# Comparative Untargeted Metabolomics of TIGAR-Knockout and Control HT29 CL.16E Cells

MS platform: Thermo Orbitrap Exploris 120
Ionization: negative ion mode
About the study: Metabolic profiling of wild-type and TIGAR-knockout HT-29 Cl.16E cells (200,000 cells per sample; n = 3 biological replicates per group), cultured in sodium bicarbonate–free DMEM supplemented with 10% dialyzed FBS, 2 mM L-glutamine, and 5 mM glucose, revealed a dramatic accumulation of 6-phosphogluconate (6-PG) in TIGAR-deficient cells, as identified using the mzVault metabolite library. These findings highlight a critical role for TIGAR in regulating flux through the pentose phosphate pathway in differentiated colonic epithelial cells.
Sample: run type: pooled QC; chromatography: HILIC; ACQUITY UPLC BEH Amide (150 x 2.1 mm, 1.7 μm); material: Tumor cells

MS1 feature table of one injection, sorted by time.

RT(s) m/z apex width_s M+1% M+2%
350 125.024 5.4e5 4 - -
350 234.914 4.3e6 9 - -
350 192.023 4.1e6 4 22 -
350 314.880 2.7e6 12 - -
350 252.924 1.1e6 8 - -
350 229.012 8.4e5 4 - -
350 343.018 6.9e5 3 - -
350 399.995 5.6e5 3 - -
350 235.913 4.7e5 4 - -
350 74.025 9.4e5 19 - -
350 130.999 5.6e5 8 - -
351 296.870 1.8e6 11 - -
351 133.014 1.0e6 3 - -
351 214.942 7.8e5 7 - -
351 325.184 6.1e5 6 34 -
351 418.005 6.0e5 3 - -
351 374.846 7.1e5 12 20 15
351 173.009 3.1e6 5 - -
351 439.085 1.2e6 6 - -
351 415.145 2.0e6 3 18 -
351 513.123 1.2e6 2 15 -
352 96.977 7.9e5 15 - -
352 116.929 7.8e5 6 - -
352 112.961 1.7e6 8 - -
352 129.019 1.4e6 5 - -
352 133.014 1.1e6 5 - -
352 154.947 8.9e5 10 - -
352 294.881 6.0e5 9 - -
353 643.117 8.2e5 3 27 18
353 194.906 3.5e6 2 - -
353 402.011 2.0e6 4 13 -
353 172.958 7.9e5 13 - -
353 194.946 2.6e6 3 - -
353 652.171 6.1e5 3 26 -
354 174.947 3.8e6 4 - -
354 480.982 2.7e6 3 14 5
354 535.084 1.5e6 4 41 -
354 502.951 5.5e5 4 30 -
354 194.906 3.7e6 3 - -
354 198.033 1.4e6 3 - -
